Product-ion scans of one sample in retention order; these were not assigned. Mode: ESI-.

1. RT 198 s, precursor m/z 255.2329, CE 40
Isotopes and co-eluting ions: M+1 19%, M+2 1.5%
255.233 100
154.946 1

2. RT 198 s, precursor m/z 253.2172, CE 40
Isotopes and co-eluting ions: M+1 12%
253.217 100
253.248 3
253.186 2
253.140 1

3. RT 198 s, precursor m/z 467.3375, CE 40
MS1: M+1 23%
59.013 100
301.792 19
348.404 8
232.030 7
106.886 7
143.116 7
128.121 7

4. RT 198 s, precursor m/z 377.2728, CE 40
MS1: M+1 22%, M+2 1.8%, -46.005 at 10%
301.787 100
295.264 97
216.672 46
158.263 45
158.278 45
67.878 44
137.738 44
291.195 43

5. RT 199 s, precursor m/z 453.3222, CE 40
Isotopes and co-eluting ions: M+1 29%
301.804 100
435.386 82
301.770 52
205.035 50
317.343 49
348.924 48
237.735 47

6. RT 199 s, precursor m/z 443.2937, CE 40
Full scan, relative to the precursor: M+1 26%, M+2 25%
136.179 100
94.256 98
309.821 93
59.012 84

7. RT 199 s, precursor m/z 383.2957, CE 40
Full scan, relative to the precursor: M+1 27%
383.295 100
83.049 16
301.798 12
59.013 7
313.154 7

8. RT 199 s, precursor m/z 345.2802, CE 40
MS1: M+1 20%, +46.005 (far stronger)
345.280 100
301.779 67
274.635 13
50.657 13

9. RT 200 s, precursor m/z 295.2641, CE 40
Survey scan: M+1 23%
295.264 100
59.982 1
153.918 1
80.047 1
63.990 1
100.941 1
62.899 1

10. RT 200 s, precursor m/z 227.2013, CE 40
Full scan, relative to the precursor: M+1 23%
227.201 100
54.947 6
133.913 6
223.068 5
80.911 5

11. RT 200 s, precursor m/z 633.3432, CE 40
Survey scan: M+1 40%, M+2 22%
61.987 100
301.798 10
79.473 9
103.124 9
268.410 8
81.168 8
68.362 7

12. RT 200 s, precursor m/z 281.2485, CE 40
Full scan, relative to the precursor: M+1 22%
281.249 100
281.322 1
281.157 1

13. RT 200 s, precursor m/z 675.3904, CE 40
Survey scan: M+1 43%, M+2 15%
61.987 100
301.807 12
65.927 7
126.090 7

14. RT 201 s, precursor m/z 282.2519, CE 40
282.252 100
62.440 2
216.676 2
63.105 2

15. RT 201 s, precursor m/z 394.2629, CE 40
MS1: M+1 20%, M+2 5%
61.987 100
59.013 15
301.775 13
301.811 11
124.845 6

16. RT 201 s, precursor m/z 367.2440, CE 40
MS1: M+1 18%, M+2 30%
301.800 100
86.018 76
107.856 69
124.051 67
331.124 66
62.897 53

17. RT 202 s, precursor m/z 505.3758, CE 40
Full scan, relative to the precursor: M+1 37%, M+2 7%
59.013 100
301.784 17
445.351 7
215.750 6
142.927 5
499.112 5
438.488 5

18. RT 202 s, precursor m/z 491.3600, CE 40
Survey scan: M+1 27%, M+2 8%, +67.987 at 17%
301.789 100
97.876 54
450.839 52
325.967 50
124.007 48
201.243 45

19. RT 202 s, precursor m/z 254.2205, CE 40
254.221 100
51.144 7
126.280 7
76.758 7
55.357 6
50.902 6
175.621 6
183.766 6
65.875 6

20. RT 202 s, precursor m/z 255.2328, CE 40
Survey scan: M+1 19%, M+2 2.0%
255.233 100
154.946 1

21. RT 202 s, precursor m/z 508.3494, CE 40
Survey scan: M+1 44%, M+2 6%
61.987 100
301.791 46
231.256 18
223.120 18
213.820 16
66.935 16
145.009 15

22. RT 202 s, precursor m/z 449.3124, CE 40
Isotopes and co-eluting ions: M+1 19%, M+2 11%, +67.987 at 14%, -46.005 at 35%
152.996 100
281.253 88
210.767 76
79.104 72
52.043 69

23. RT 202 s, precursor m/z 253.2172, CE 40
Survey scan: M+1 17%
253.217 100
183.910 1

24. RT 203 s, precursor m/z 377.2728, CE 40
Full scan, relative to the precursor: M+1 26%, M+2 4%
301.783 100
198.178 79
150.176 77
277.108 72

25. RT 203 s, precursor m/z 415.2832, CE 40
333.280 100
59.012 98
415.280 18
301.778 18
301.812 12
329.193 9
227.117 9
104.067 8

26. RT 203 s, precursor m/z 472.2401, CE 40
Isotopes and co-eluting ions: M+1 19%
61.987 100
301.797 26
86.023 14
176.905 13

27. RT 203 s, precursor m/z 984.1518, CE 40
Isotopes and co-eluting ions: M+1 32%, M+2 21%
301.797 100
619.155 34
900.067 32
575.285 32
773.538 31
799.820 30
770.954 30
197.137 30
156.066 30
614.007 30
80.998 30
455.713 30
216.199 30
493.394 29
577.610 29
868.917 29
104.102 28
637.536 28
864.045 28
909.975 28
69.011 28
222.845 28

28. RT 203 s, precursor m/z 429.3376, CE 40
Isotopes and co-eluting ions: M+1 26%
429.338 100
333.281 14
301.794 11
353.907 7
225.854 7
167.895 6

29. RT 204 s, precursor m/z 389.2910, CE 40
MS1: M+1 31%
59.013 100
301.795 34
164.101 22
86.017 22
264.873 22
174.073 18

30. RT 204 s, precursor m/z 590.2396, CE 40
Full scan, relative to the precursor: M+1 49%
112.985 100
68.995 70
301.792 42
61.987 30
154.192 27

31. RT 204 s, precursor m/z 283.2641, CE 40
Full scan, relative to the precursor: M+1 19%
283.264 100
283.338 1
283.170 1

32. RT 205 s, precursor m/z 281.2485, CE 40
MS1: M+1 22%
281.248 100
281.176 1

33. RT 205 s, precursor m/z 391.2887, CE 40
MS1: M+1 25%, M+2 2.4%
59.013 100

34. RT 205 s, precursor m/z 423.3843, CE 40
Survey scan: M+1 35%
423.385 100
301.784 21
173.882 6
86.058 5

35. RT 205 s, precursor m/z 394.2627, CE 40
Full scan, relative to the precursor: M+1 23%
61.987 100
301.803 15
59.013 14
209.065 9
368.237 7
132.932 7

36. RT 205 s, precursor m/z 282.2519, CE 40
282.252 100
81.890 2
106.902 2
60.075 2

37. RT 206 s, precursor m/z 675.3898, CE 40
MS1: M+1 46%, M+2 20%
61.987 100
301.801 10
542.502 7
78.107 7
59.013 7
228.928 6
291.937 6

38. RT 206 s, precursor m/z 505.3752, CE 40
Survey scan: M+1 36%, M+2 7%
59.013 100
301.802 10
445.357 9
155.065 6
249.993 6
313.696 6
342.793 5
132.967 5
151.804 5
164.130 5

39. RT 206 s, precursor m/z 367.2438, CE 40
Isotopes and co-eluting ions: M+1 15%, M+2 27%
301.780 100
129.173 62
62.983 58
270.198 58
181.003 57

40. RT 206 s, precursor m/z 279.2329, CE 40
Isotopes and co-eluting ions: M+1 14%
279.233 100
272.301 4

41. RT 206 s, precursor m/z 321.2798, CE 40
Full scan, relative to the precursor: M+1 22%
321.280 100
301.791 4
261.647 4
139.663 3
125.710 3
308.862 3
177.774 3
62.680 3
94.162 3
58.852 3

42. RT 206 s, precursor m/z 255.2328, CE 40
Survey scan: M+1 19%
255.233 100
154.946 1

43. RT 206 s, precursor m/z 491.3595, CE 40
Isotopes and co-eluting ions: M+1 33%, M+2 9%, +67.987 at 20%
312.182 100
123.146 85
116.145 81
107.939 81

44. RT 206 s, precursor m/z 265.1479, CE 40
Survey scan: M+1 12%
96.959 100
265.148 95
94.985 4

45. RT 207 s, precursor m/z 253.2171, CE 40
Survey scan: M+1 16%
253.217 100
113.983 1

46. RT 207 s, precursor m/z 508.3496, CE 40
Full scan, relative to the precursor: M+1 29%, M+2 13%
61.987 100
301.804 39
240.150 16
100.872 15
380.349 15
245.193 15
263.840 14
57.068 14
54.053 14

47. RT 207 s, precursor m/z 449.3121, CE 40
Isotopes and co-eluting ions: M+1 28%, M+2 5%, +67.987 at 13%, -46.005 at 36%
301.792 100
86.019 29
356.973 29
100.016 28

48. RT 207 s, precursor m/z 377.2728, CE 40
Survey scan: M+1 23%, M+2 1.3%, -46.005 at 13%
301.796 100
168.919 60
54.239 58
82.807 53
57.647 52
84.326 51

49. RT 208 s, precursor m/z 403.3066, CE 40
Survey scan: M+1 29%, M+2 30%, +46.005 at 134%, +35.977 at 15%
301.807 100
301.768 81
403.309 73
135.158 44
166.846 44
166.831 44
178.901 42

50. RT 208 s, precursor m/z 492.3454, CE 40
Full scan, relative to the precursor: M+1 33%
78.958 100
492.346 97
196.037 23
140.010 16
295.301 13
301.792 7
122.000 5

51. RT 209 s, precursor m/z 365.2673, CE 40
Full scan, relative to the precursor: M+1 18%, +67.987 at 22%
283.264 100
365.265 28
59.013 19
301.805 5

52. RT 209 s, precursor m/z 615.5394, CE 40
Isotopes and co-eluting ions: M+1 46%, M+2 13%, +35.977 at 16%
283.264 100
301.785 4

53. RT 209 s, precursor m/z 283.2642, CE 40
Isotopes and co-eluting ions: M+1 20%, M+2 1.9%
283.264 100
283.339 1
283.168 1
283.323 1

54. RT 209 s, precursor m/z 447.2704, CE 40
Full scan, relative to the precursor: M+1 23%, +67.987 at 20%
283.264 100
365.268 67
59.013 55
141.016 24
301.787 8

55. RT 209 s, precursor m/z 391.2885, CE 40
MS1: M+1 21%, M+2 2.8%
59.013 100

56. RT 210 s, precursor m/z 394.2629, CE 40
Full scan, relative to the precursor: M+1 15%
61.987 100
301.771 8
301.808 7
59.013 7

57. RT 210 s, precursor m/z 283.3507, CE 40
283.264 100
283.322 1
283.187 1
283.337 1

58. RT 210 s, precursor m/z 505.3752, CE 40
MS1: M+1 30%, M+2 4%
59.013 100
445.354 9

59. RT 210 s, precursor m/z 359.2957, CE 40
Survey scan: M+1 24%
359.295 100
59.013 8
301.797 6
215.089 3
210.954 3
277.744 3
213.905 3
63.092 3

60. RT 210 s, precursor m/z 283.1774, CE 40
283.264 100
283.337 1
283.170 1

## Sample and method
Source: Homo sapiens; Rickettsia parkeri
MS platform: Thermo Q Exactive HF hybrid Orbitrap
Sample: strain: A549; material: A549 cells; treatment: Rickettsia parkeri infection; time: 4 days
Study: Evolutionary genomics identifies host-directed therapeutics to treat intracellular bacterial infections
